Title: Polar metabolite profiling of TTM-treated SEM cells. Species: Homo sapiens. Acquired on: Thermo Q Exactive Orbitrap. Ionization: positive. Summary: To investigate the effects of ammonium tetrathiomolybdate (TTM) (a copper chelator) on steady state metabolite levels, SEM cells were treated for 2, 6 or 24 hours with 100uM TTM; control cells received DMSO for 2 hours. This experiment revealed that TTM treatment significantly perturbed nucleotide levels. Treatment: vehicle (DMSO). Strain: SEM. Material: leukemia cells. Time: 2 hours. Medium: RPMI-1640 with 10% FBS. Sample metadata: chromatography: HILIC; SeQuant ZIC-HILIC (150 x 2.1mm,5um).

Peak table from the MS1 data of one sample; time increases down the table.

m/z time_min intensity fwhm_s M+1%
126.128 0.10 2.8e5 11 -
98.072 0.34 2.6e5 5 -
193.003 0.44 2.5e5 72 -
194.998 0.52 9.7e4 74 -
156.991 0.68 1.0e5 64 -
207.018 0.76 3.8e5 72 -
85.076 0.80 3.5e5 11 -
98.072 0.80 3.3e5 10 -
103.087 0.80 1.1e5 19 -
98.072 0.92 4.7e5 5 -
214.985 0.92 1.0e5 68 -
154.991 1.00 1.4e5 6 -
238.200 1.19 4.5e5 82 -
199.181 1.23 4.3e5 62 -
98.072 1.23 2.3e5 5 -
367.095 1.25 1.4e5 70 -
84.507 1.34 6.3e5 5 -
959.400 1.34 5.6e5 9 65
577.520 1.34 4.4e5 12 -
866.589 1.34 2.7e5 10 -
605.552 1.36 9.2e5 13 27
629.552 1.36 8.9e5 13 42
918.374 1.36 8.9e5 12 58
814.564 1.36 8.8e5 9 37
902.578 1.36 8.6e5 13 46
930.428 1.36 8.6e5 10 79
887.567 1.36 7.9e5 13 50
884.546 1.36 6.6e5 8 64
603.537 1.36 6.5e5 14 -
385.274 1.36 6.3e5 14 25
946.404 1.36 5.2e5 7 61
625.520 1.36 5.2e5 9 -
928.593 1.36 4.7e5 9 -
339.290 1.36 4.6e5 7 -
930.609 1.36 4.6e5 9 -
889.580 1.36 4.4e5 14 55
596.574 1.36 3.3e5 14 -
449.338 1.36 3.1e5 12 -
748.336 1.36 2.9e5 13 -
932.623 1.36 2.7e5 9 -
842.591 1.36 2.6e5 9 -
863.566 1.36 2.5e5 13 -
882.605 1.38 8.9e5 15 45
732.342 1.38 7.5e5 8 -
878.571 1.38 7.1e5 13 51
520.510 1.38 5.7e5 17 50
816.576 1.38 4.3e5 13 31
864.577 1.38 3.8e5 14 74
637.307 1.38 3.0e5 9 -
92.508 1.38 1.9e5 17 -
674.288 1.40 8.3e5 13 34
663.455 1.40 7.2e5 12 52
885.370 1.40 6.6e5 12 82
740.524 1.40 6.3e5 20 49
680.481 1.40 5.8e5 14 61
852.555 1.40 5.7e5 13 58
822.637 1.40 4.7e5 23 76
536.167 1.40 4.2e5 31 -
676.304 1.40 4.0e5 13 -
628.196 1.40 4.0e5 9 -
125.000 1.40 3.7e5 23 -
776.645 1.40 3.4e5 35 -
779.543 1.40 3.3e5 16 -
702.215 1.40 3.1e5 8 -
554.177 1.40 2.9e5 14 -
90.177 1.40 2.7e5 16 -
775.548 1.40 2.6e5 9 -
781.595 1.40 2.5e5 24 -
462.364 1.40 2.2e5 75 -
82.951 1.40 1.7e5 8 -
754.538 1.42 8.4e5 20 -
758.224 1.42 7.5e5 12 63
81.506 1.42 7.4e5 21 -
561.392 1.42 7.3e5 16 -
690.544 1.42 7.2e5 24 65
89.843 1.42 6.4e5 16 -
742.576 1.42 6.3e5 23 -
818.606 1.42 6.1e5 13 48
84.397 1.42 5.8e5 20 -
90.066 1.42 5.6e5 22 -
87.735 1.42 5.6e5 29 -
87.176 1.42 5.5e5 17 -
392.289 1.42 5.5e5 29 -
577.386 1.42 5.0e5 21 -
764.600 1.42 4.9e5 31 -
708.514 1.42 4.8e5 10 -
842.667 1.42 4.7e5 41 -
901.348 1.42 4.7e5 9 -
728.524 1.42 4.5e5 15 -
211.181 1.42 4.4e5 106 -
721.558 1.42 4.1e5 25 -
820.585 1.42 3.9e5 15 79
824.618 1.42 3.9e5 26 79
371.102 1.42 3.9e5 13 -
89.841 1.42 3.5e5 18 -
92.509 1.42 3.4e5 15 -
78.286 1.42 3.4e5 28 -
87.621 1.42 3.4e5 24 -
86.952 1.42 3.4e5 17 -
89.619 1.42 3.4e5 15 -
824.653 1.42 3.3e5 23 -
84.732 1.42 3.1e5 20 -
89.953 1.42 3.1e5 10 -
90.290 1.42 3.1e5 10 -
458.308 1.42 3.1e5 9 -
682.563 1.42 3.0e5 12 -
92.733 1.42 2.7e5 9 -
658.294 1.42 2.7e5 10 -
82.954 1.42 2.7e5 17 -
79.841 1.42 2.6e5 15 -
82.952 1.42 2.6e5 35 -
714.545 1.42 2.6e5 16 -
776.233 1.42 2.2e5 6 -
86.950 1.42 2.1e5 15 -
90.514 1.42 2.1e5 17 -
82.727 1.42 2.0e5 14 -
92.619 1.42 1.9e5 9 -
89.730 1.42 1.8e5 6 -
92.621 1.42 1.8e5 12 -
85.394 1.42 1.7e5 6 -
820.622 1.44 9.3e5 24 45
682.365 1.44 5.7e5 12 59
436.343 1.44 4.3e5 12 -
764.560 1.44 4.0e5 16 -
312.327 1.44 3.7e5 18 -
401.342 1.44 3.6e5 24 -
729.593 1.44 3.4e5 26 -
672.274 1.44 3.2e5 8 -
868.652 1.44 3.2e5 18 -
691.315 1.44 3.2e5 10 -
740.560 1.44 2.5e5 31 -
78.503 1.44 1.9e5 11 -
81.170 1.44 1.8e5 12 -
731.608 1.46 9.2e5 46 -
384.773 1.46 9.0e5 9 -
728.560 1.46 7.0e5 37 42
778.539 1.46 6.4e5 14 -
828.554 1.46 4.8e5 15 65
503.338 1.46 4.1e5 8 -
664.530 1.46 3.8e5 20 -
822.602 1.46 3.7e5 28 45
782.605 1.46 3.6e5 36 -
369.352 1.46 3.3e5 18 -
866.639 1.46 2.9e5 35 -
519.333 1.46 2.5e5 10 -
545.397 1.46 2.3e5 7 -
81.617 1.46 2.0e5 10 -
90.402 1.46 1.8e5 7 -
738.543 1.46 1.8e5 10 -
719.543 1.48 9.3e5 28 -
748.616 1.48 9.0e5 40 32
457.305 1.48 8.7e5 28 -
87.510 1.48 8.5e5 28 -
840.649 1.48 8.4e5 36 53
84.284 1.48 7.6e5 23 -
78.175 1.48 7.5e5 28 -
689.560 1.48 6.8e5 25 -
779.579 1.48 5.7e5 32 -
786.678 1.48 4.9e5 26 -
470.070 1.48 4.0e5 7 -
690.509 1.48 3.4e5 21 -
593.381 1.48 3.0e5 14 -
749.587 1.48 2.9e5 37 -
89.954 1.48 2.9e5 8 -
90.065 1.48 2.8e5 32 -
533.352 1.48 2.5e5 18 -
78.285 1.48 1.9e5 37 -
87.846 1.48 1.6e5 13 -
84.619 1.50 9.0e5 35 -
678.508 1.50 8.8e5 23 40
777.559 1.50 8.6e5 18 -
720.553 1.50 8.5e5 28 -
799.606 1.50 6.0e5 28 -
81.505 1.50 4.9e5 24 -
78.173 1.50 4.9e5 36 -
429.290 1.50 4.6e5 16 -
87.622 1.50 4.0e5 43 -
755.542 1.50 3.9e5 18 -
476.006 1.50 3.9e5 15 -
415.275 1.50 3.9e5 13 -
84.395 1.50 3.7e5 23 -
450.353 1.50 3.5e5 8 -
693.563 1.50 3.5e5 32 -
884.615 1.50 3.4e5 12 -
87.734 1.50 3.4e5 46 -
591.405 1.50 3.3e5 39 -
87.174 1.50 3.2e5 22 -
692.524 1.50 3.0e5 24 -
84.510 1.50 3.0e5 8 -
774.543 1.50 2.6e5 20 -
84.731 1.50 2.6e5 16 -
562.394 1.50 2.6e5 10 -
79.841 1.50 2.5e5 15 -
902.352 1.50 2.4e5 13 -
542.122 1.50 2.4e5 28 -
92.733 1.50 2.3e5 9 -
81.170 1.50 2.1e5 10 -
729.529 1.50 2.1e5 9 -
452.396 1.50 2.0e5 15 -
159.150 1.50 1.7e5 9 -
